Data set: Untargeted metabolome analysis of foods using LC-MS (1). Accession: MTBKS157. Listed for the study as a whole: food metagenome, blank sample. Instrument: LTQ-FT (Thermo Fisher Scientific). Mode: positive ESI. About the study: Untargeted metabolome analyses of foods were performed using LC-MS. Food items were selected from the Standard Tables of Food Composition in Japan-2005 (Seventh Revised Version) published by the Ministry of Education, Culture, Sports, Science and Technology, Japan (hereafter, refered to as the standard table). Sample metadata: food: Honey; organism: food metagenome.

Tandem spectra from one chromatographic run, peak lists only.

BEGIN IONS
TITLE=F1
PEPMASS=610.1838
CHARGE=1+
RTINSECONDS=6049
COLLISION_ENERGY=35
221.069 4
250.945 2
267.086 16
281.192 11
355.046 100
371.017 7
415.068 3
573.753 3
576.984 4
591.584 3
592.322 3
END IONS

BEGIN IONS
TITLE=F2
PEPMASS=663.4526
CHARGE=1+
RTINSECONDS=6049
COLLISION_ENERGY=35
495.401 6
551.350 55
607.314 100
644.873 2
END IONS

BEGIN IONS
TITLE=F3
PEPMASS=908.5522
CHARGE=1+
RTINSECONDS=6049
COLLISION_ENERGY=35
329.276 15
355.303 4
417.062 3
445.129 7
477.307 11
478.942 4
544.802 4
562.668 4
567.340 3
655.412 12
683.334 8
697.150 3
743.382 4
787.287 58
873.935 6
876.832 5
890.870 22
891.480 100
END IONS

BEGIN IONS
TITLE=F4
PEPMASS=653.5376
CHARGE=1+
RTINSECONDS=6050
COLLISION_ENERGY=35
323.230 4
345.239 6
383.394 14
389.007 4
401.235 10
425.356 8
439.464 12
441.484 5
443.358 9
492.015 4
540.175 4
565.765 4
579.594 5
583.402 5
597.670 7
599.633 32
604.645 4
635.464 100
END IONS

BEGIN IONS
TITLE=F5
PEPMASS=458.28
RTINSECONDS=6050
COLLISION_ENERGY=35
137.003 7
202.230 11
204.184 21
242.913 7
256.183 8
265.042 6
287.955 6
389.367 12
400.311 10
420.431 23
423.243 19
426.380 7
427.318 6
429.467 13
430.503 13
440.286 100
441.413 39
456.470 7
END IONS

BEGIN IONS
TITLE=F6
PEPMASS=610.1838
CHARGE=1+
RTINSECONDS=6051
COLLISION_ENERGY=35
267.055 14
281.063 6
284.988 3
355.030 100
355.661 3
371.074 9
415.115 2
573.735 4
576.966 4
591.332 5
592.492 4
593.507 2
END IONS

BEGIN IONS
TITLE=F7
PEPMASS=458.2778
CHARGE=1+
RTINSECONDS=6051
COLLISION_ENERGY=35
186.977 8
189.089 17
206.900 29
216.171 4
225.244 29
275.182 6
298.222 9
315.234 7
354.117 24
357.348 4
371.336 10
373.652 12
409.471 22
421.497 11
427.509 14
439.382 42
439.986 49
441.095 100
END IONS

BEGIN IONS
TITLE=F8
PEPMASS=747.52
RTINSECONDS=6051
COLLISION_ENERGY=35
215.262 13
287.262 9
374.419 8
468.845 5
476.502 6
503.270 6
611.068 6
612.170 27
617.074 5
656.490 5
659.274 6
663.452 100
676.096 8
677.939 7
698.069 6
716.166 9
729.728 25
730.477 7
END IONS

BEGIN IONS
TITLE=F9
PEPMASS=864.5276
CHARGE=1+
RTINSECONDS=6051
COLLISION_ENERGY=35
281.065 3
311.240 5
329.358 6
355.050 6
357.007 4
419.330 12
458.745 10
477.256 11
521.245 12
653.297 7
655.525 9
697.471 4
715.527 5
743.121 49
796.125 8
818.678 7
833.432 3
847.320 100
END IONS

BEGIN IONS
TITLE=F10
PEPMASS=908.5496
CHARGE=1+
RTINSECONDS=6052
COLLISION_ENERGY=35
329.044 14
441.540 4
477.136 9
611.280 7
638.840 3
653.240 8
683.279 5
743.256 3
762.418 3
776.393 3
781.001 3
787.300 56
795.439 5
874.134 3
876.304 6
889.993 8
890.875 51
891.540 100
END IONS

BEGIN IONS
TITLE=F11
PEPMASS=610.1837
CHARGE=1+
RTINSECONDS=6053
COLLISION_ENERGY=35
221.139 3
267.048 19
281.123 11
355.134 100
370.974 8
488.981 3
563.971 2
576.957 5
591.590 10
592.670 2
END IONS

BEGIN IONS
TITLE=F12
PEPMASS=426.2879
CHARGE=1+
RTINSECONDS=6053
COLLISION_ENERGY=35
139.079 9
187.070 8
199.076 10
229.229 8
241.000 10
245.274 15
263.119 11
276.172 12
294.238 10
336.937 17
340.267 8
344.205 7
373.303 12
380.430 21
395.111 8
407.417 29
408.212 100
409.262 18
END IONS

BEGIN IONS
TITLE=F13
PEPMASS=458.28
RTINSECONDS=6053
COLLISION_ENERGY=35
152.070 5
179.221 9
205.045 21
233.161 5
242.045 14
255.803 5
279.025 9
294.157 14
347.427 10
364.285 20
401.321 15
407.472 3
409.282 7
417.124 6
427.352 4
439.393 53
440.227 59
441.246 100
END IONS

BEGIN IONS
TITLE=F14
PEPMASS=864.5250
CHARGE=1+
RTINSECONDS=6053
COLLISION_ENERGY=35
308.802 4
329.183 7
441.179 3
461.092 5
548.901 4
611.190 32
637.123 4
639.148 6
680.773 8
699.399 4
743.361 61
785.629 6
846.337 5
847.334 100
END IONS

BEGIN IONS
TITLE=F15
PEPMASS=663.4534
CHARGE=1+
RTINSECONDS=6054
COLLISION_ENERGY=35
303.261 2
442.269 2
443.254 2
495.343 11
551.298 61
607.299 100
645.336 4
END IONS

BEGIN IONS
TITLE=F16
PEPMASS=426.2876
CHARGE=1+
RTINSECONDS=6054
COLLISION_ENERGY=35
183.154 14
228.993 17
245.082 12
265.173 14
281.162 23
288.038 14
307.203 9
339.396 78
350.822 12
353.918 7
357.434 7
359.194 12
367.386 11
373.046 17
385.254 21
395.475 32
408.212 100
408.963 10
END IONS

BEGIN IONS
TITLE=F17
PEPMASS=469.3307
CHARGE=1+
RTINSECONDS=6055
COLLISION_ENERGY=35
146.956 3
201.226 2
216.091 3
219.129 2
241.238 6
247.180 4
269.211 3
305.304 2
317.172 3
325.156 3
337.272 6
405.393 7
415.495 19
423.454 6
433.343 74
437.332 5
451.297 100
451.962 2
END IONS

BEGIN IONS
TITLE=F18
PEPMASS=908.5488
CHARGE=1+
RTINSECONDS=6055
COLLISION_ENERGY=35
267.157 2
277.294 2
311.277 4
329.276 3
373.127 7
415.435 4
477.301 9
566.499 3
627.258 4
683.347 6
785.069 3
787.277 49
788.153 3
831.490 3
847.026 3
867.875 3
889.517 9
891.304 100
END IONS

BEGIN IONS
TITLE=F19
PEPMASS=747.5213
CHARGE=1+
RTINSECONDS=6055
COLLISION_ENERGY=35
385.058 6
389.680 14
392.411 10
393.402 13
455.139 6
478.534 10
508.168 19
528.226 9
534.454 5
583.209 10
602.469 6
612.373 34
663.328 100
677.702 6
702.032 7
711.269 10
716.126 11
729.480 75
END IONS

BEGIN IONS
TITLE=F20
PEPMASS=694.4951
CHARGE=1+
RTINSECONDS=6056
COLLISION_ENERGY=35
607.456 11
662.883 10
663.499 100
676.324 2
677.599 2
END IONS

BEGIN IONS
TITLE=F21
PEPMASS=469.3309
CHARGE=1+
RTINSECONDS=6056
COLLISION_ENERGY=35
159.166 3
241.148 2
253.072 2
293.356 6
315.252 3
329.297 3
337.398 2
355.418 3
375.256 3
415.297 27
433.358 100
451.370 96
460.297 2
END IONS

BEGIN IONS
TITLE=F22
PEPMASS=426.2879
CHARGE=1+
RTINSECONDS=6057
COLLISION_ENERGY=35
188.884 7
197.133 10
265.157 14
283.948 8
308.300 13
332.256 8
336.711 8
338.393 6
339.346 9
346.001 9
355.216 5
381.303 7
388.102 8
390.763 10
395.356 12
407.660 15
408.335 100
409.239 24
END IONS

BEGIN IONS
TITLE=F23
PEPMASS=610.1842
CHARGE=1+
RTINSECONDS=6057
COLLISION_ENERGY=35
221.087 3
267.041 21
268.078 4
281.141 8
282.188 4
285.222 3
355.093 100
356.133 41
371.032 9
372.033 2
577.010 3
592.495 5
593.583 5
END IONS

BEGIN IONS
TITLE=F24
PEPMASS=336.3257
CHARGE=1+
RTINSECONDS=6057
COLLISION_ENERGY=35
149.055 8
151.147 3
167.051 8
170.154 5
189.230 5
198.187 5
205.118 5
210.270 4
212.170 12
221.067 5
224.120 6
240.239 11
252.028 9
266.249 6
276.142 4
280.116 7
294.036 5
301.338 100
END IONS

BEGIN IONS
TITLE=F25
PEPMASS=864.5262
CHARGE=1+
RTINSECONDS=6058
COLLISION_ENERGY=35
329.325 10
355.203 3
373.259 7
445.065 2
489.146 3
532.973 3
561.498 2
574.634 2
601.477 2
611.306 2
612.616 2
615.414 3
739.193 3
743.317 20
759.098 6
785.003 3
847.330 100
END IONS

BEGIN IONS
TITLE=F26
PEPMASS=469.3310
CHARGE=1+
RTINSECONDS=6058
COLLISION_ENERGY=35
175.224 3
229.206 2
259.124 2
263.260 2
289.316 2
337.294 5
339.213 2
355.337 3
363.260 2
405.303 4
415.431 18
423.025 3
433.368 62
451.281 100
END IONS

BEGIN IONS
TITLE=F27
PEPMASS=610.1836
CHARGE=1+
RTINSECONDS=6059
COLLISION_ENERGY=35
264.255 2
267.079 23
268.015 10
281.105 9
282.213 4
283.160 3
285.033 6
355.074 100
356.134 73
371.146 3
506.088 2
507.298 2
534.625 2
536.974 3
563.820 3
592.389 3
593.643 3
END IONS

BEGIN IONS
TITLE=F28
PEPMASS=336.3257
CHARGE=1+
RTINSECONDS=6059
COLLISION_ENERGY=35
163.132 2
170.030 2
184.127 2
212.183 2
219.256 2
221.103 2
226.161 3
240.282 3
254.213 3
263.122 3
266.336 4
280.150 5
301.238 31
319.213 100
END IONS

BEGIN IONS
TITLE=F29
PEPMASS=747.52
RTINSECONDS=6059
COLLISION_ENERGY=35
353.030 8
479.267 5
594.488 6
612.229 19
663.491 100
715.557 5
719.557 15
729.167 8
730.121 27
END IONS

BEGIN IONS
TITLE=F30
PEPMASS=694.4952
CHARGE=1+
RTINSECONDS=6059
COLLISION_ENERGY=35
396.135 2
607.422 8
639.555 2
663.362 100
677.481 4
END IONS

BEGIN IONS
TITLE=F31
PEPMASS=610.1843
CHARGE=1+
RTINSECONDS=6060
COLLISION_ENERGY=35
221.156 5
265.160 2
267.088 23
268.113 2
281.144 3
282.157 3
355.061 100
356.083 50
371.115 8
372.164 3
415.067 3
488.820 4
507.445 3
564.198 2
577.803 3
592.546 7
593.690 3
END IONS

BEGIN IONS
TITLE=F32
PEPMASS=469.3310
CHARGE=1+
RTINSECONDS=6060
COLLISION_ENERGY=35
175.054 6
201.083 3
209.131 3
210.189 3
241.227 4
286.866 6
312.242 4
326.288 3
330.060 6
338.244 4
360.272 3
381.279 8
406.482 10
416.471 11
421.414 7
434.386 67
452.270 100
452.926 4
END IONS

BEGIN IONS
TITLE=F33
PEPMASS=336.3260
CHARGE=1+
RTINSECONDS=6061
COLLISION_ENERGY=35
107.020 4
165.165 2
184.161 5
204.958 2
210.253 2
212.227 3
220.887 3
226.281 5
235.132 3
240.040 3
252.175 3
266.244 3
319.383 100
END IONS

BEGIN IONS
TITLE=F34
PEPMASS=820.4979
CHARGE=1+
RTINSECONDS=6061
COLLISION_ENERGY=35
251.163 2
311.235 4
329.156 5
373.284 5
417.135 2
477.119 5
479.200 3
567.472 2
595.285 5
610.345 4
611.147 6
627.498 2
698.709 2
699.352 57
759.220 4
802.118 5
803.254 100
804.018 3
END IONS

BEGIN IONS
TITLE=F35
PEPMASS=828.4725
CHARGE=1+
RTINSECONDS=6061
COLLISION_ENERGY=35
455.620 49
692.513 100
768.062 76
END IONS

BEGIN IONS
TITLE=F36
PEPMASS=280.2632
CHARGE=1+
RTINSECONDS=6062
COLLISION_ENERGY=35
142.061 2
149.100 2
151.059 2
165.204 2
169.986 3
179.167 3
198.225 2
224.129 3
245.292 45
249.124 13
263.165 100
END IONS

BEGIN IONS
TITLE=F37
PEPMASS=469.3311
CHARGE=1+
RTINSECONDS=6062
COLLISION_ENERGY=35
224.077 4
248.983 5
260.044 4
282.099 5
308.298 5
312.189 5
337.181 3
338.344 4
370.353 4
373.393 4
390.374 3
416.353 33
421.165 4
424.785 6
434.349 93
441.732 4
452.231 100
453.248 6
END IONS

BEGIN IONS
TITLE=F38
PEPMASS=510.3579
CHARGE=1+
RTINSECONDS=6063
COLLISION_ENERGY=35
243.139 10
245.178 16
253.311 11
261.321 16
271.077 17
287.071 19
345.146 23
375.244 39
421.426 20
437.126 13
461.353 10
465.275 33
479.211 100
482.491 12
483.659 16
491.337 14
492.471 58
493.427 44
END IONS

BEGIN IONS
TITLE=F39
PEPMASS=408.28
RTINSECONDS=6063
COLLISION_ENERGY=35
147.072 2
195.163 8
247.139 4
294.155 2
308.128 4
318.188 3
320.179 3
323.260 3
325.208 4
362.927 3
377.305 100
390.210 23
391.018 14
END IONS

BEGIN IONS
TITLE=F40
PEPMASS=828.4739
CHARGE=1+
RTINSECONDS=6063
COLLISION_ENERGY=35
278.967 64
466.321 35
507.430 40
522.253 74
532.973 37
627.227 76
645.047 31
661.594 100
737.272 43
741.890 37
754.158 35
757.207 97
763.093 52
767.706 42
785.379 36
793.576 37
809.831 48
811.306 53
END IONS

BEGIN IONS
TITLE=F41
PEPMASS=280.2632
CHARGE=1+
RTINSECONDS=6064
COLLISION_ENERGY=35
149.027 2
151.163 2
165.149 3
179.078 3
184.146 3
189.171 2
210.187 2
221.265 3
224.213 2
245.259 49
249.053 5
263.171 100
END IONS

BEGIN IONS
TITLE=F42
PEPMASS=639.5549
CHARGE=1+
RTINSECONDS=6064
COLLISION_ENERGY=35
201.000 4
359.244 10
369.334 12
371.320 26
373.329 9
387.183 18
389.251 58
406.833 25
526.359 6
569.536 5
582.338 9
583.325 15
593.286 5
603.696 4
611.512 44
615.628 4
621.619 100
630.649 4
END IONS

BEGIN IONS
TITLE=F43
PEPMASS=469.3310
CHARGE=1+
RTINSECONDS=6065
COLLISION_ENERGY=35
189.125 3
312.207 6
337.377 6
338.400 8
352.243 3
387.284 4
390.341 3
396.028 4
403.786 3
408.731 3
414.332 5
416.215 12
421.199 9
434.391 100
435.492 4
439.448 4
452.405 99
453.295 12
END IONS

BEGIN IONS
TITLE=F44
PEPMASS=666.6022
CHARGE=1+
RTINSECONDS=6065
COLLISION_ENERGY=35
311.019 20
327.324 9
353.663 8
368.948 10
400.879 13
413.409 13
435.072 13
436.536 8
451.339 11
459.439 24
479.764 15
493.196 9
505.551 18
553.449 17
577.748 14
610.205 18
638.598 9
649.545 100
END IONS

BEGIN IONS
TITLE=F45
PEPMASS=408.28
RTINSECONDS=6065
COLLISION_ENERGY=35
142.984 6
195.045 7
222.050 8
242.939 8
261.048 4
263.178 3
281.188 5
297.228 4
314.083 2
323.350 8
343.399 5
358.865 11
371.224 2
377.217 100
390.398 3
END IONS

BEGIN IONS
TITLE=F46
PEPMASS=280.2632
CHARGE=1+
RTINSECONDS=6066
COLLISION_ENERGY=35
128.021 3
165.086 3
170.032 3
179.107 2
189.005 2
196.126 2
198.038 3
245.202 44
263.162 100
END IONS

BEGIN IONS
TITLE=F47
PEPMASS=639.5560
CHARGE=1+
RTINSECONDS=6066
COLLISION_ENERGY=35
219.132 3
290.359 6
341.186 2
344.409 3
369.323 11
371.690 9
373.146 9
386.964 18
389.254 65
407.178 4
462.505 8
553.217 12
591.004 4
598.006 13
611.713 17
621.552 100
622.477 6
END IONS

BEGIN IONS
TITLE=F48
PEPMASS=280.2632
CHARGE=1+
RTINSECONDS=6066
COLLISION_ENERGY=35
91.055 2
133.025 2
136.156 4
142.015 3
142.964 4
162.138 3
176.054 3
180.066 3
185.098 2
190.111 4
210.938 2
222.224 4
236.121 3
246.285 51
250.074 2
264.225 100
END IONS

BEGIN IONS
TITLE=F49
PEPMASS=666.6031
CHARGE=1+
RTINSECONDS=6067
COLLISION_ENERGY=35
283.306 12
354.302 15
434.207 36
435.221 56
486.305 12
510.218 15
526.480 15
541.293 16
554.028 35
585.098 14
591.320 16
607.215 14
617.041 20
617.679 23
635.244 49
639.484 16
648.489 100
649.609 49
END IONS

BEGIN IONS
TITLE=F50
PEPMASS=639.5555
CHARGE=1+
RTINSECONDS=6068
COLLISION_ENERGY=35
202.931 4
205.203 8
324.927 3
369.269 10
371.328 58
388.851 21
406.802 13
464.795 9
501.459 3
551.185 16
569.322 5
611.581 53
621.512 100
622.396 4
END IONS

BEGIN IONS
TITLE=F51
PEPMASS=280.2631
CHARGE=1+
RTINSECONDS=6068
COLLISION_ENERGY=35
165.050 3
168.133 3
239.190 2
245.160 4
246.254 54
263.086 9
264.199 100
END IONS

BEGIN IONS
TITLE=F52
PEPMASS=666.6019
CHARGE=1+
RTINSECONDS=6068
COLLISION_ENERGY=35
308.062 38
352.253 32
359.369 50
417.068 29
422.306 54
435.091 29
487.498 37
495.909 42
507.334 36
510.011 37
554.542 78
593.202 29
607.312 35
610.341 69
647.789 35
648.519 61
649.510 100
650.305 35
END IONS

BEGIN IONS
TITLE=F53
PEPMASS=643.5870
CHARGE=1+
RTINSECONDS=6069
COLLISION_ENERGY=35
199.978 15
225.066 14
245.132 35
249.211 15
355.040 21
389.194 16
423.296 21
446.234 43
482.346 19
491.985 14
499.937 18
507.305 26
525.605 36
564.968 50
567.889 18
600.468 22
612.470 41
625.584 100
END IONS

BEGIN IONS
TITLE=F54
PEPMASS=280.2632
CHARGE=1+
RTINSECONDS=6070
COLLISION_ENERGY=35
166.188 2
199.235 2
246.232 44
263.233 12
264.234 100
END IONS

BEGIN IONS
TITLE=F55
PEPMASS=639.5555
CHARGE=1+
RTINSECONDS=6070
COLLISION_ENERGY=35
283.251 12
301.178 7
371.143 51
372.152 20
373.680 11
389.135 71
390.178 32
407.151 29
484.525 8
503.501 7
576.523 7
595.531 12
597.383 8
611.722 30
612.562 29
621.556 89
622.466 100
623.561 32
END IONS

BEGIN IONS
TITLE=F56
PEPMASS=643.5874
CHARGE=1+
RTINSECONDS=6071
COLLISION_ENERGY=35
243.174 19
262.774 12
279.935 15
389.191 13
434.056 22
471.279 24
530.550 13
568.128 12
571.490 14
576.228 16
576.854 13
601.920 13
608.523 37
612.064 47
614.455 15
625.105 92
626.267 100
627.075 13
END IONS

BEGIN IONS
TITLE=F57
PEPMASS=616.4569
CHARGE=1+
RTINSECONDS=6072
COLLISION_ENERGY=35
237.172 7
315.393 11
343.246 7
354.229 12
370.896 9
415.070 17
440.386 9
454.373 16
460.033 7
526.294 8
527.537 12
536.124 10
565.255 12
572.727 13
579.758 8
580.643 43
598.195 100
599.083 18
END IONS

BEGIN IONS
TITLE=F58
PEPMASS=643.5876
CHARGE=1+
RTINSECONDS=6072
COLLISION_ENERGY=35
287.889 21
324.084 20
326.314 17
433.826 22
456.494 25
499.705 18
537.520 16
544.381 14
565.885 20
567.600 19
573.456 42
597.174 32
608.196 18
612.296 28
613.228 17
614.630 17
625.209 48
626.177 100
END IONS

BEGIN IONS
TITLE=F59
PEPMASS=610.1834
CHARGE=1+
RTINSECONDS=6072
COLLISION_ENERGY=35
267.292 9
268.190 17
269.010 12
281.123 10
282.140 5
285.242 6
355.101 58
356.111 66
357.076 100
372.254 16
385.317 5
463.727 9
491.175 7
507.275 10
581.049 7
593.331 11
594.255 10
594.976 28
END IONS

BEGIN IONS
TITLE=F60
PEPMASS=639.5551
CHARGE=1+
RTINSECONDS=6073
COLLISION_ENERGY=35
283.336 12
301.140 16
353.374 7
369.447 12
370.308 9
371.205 31
373.364 13
389.384 42
390.340 23
406.973 7
553.287 15
586.781 9
591.496 18
611.482 14
612.562 47
621.714 92
622.658 100
623.557 22
END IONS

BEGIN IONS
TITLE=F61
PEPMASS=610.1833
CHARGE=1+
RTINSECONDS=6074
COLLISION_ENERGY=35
221.151 3
264.990 2
267.135 17
281.151 10
355.160 100
371.084 4
415.062 2
576.845 3
591.595 6
592.470 5
593.130 3
END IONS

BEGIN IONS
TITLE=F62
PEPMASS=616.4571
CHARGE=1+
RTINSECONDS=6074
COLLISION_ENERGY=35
238.273 6
277.269 7
281.242 2
304.374 4
339.207 2
416.210 5
438.435 6
458.134 3
467.323 2
472.219 3
476.213 4
523.441 3
526.397 4
537.579 3
562.116 2
580.354 46
598.268 100
599.283 8
END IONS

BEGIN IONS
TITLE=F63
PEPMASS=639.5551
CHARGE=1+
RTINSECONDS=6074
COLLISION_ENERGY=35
237.132 16
360.163 10
369.154 14
371.222 17
372.346 14
407.865 14
430.285 20
509.534 9
521.515 9
535.953 9
591.385 12
595.820 16
609.503 9
611.708 11
612.484 9
621.474 39
622.544 100
623.414 19
END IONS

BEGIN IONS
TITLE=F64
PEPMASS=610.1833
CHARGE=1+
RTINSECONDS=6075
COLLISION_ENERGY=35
221.098 22
222.941 4
267.041 19
268.062 9
269.026 23
281.173 11
282.096 9
283.186 6
285.055 4
287.001 6
355.044 76
356.074 100
357.135 83
370.878 5
372.013 4
577.693 4
593.331 11
595.149 37
END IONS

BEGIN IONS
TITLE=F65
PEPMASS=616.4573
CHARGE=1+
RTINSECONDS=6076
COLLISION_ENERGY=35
235.996 9
271.319 5
361.202 5
372.425 7
442.478 5
443.749 5
458.164 10
462.228 6
469.679 10
486.657 5
513.874 7
562.705 12
580.378 62
585.041 9
587.926 9
598.344 100
599.421 35
600.854 6
END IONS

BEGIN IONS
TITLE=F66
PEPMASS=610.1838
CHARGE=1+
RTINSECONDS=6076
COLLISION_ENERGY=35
221.114 3
267.167 15
281.140 7
355.117 100
371.081 7
415.046 2
591.699 7
END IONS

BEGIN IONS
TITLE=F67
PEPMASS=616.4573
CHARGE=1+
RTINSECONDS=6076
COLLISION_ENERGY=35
199.178 14
330.098 7
362.100 8
400.071 6
419.501 6
429.075 6
431.235 6
449.424 9
453.176 8
485.426 12
517.594 7
539.554 11
543.071 8
554.341 6
563.628 22
581.516 61
598.079 9
599.411 100
END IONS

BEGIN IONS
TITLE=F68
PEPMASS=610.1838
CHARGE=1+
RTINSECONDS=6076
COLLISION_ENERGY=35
251.003 3
267.077 11
268.002 12
269.024 6
281.219 7
282.172 3
283.005 5
285.121 3
355.096 77
356.098 100
357.125 60
373.108 6
507.330 3
577.958 6
578.950 6
593.351 9
594.478 8
595.333 10
END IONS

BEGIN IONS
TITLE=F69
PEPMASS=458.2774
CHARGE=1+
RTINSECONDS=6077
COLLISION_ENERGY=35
161.068 11
173.859 6
207.207 20
215.150 17
286.228 7
310.864 10
333.242 19
360.300 12
371.200 14
387.162 15
393.309 10
414.165 10
417.064 10
422.237 9
427.256 17
428.461 8
439.877 60
441.146 100
END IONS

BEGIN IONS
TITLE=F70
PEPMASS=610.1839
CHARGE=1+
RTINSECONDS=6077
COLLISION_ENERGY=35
221.080 3
267.094 18
281.160 8
309.188 2
355.105 100
370.886 6
415.155 3
576.912 4
578.832 3
591.756 4
592.517 2
END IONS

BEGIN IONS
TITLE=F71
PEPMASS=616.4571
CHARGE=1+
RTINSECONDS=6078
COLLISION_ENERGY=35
230.236 10
253.157 18
360.141 8
375.438 14
384.191 14
415.111 9
416.009 9
457.333 9
492.404 10
502.596 12
527.128 9
563.144 20
568.259 10
571.654 12
580.956 51
581.691 42
598.865 95
599.589 100
END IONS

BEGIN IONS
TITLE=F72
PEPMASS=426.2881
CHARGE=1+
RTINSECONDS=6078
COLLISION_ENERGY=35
195.105 9
263.316 6
265.111 4
269.984 4
281.192 18
330.159 4
331.113 3
332.348 4
336.204 16
342.177 6
344.883 9
358.871 4
367.141 5
377.272 4
380.168 9
397.312 6
408.311 100
409.251 18
END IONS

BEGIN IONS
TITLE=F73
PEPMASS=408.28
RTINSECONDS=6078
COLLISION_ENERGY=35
167.068 4
173.000 3
195.208 27
201.082 5
265.214 3
273.108 5
302.215 3
304.193 3
310.259 5
311.076 4
323.389 8
343.177 4
355.339 7
359.099 5
362.419 9
363.985 7
377.206 100
390.473 42
END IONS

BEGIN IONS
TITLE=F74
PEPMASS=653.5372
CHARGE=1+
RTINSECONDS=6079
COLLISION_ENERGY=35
265.310 6
327.136 6
383.337 16
389.239 8
401.326 16
425.447 6
439.201 16
443.343 10
457.308 11
471.329 16
523.539 8
578.966 5
599.547 24
604.390 5
621.358 10
625.788 6
635.578 100
636.651 8
END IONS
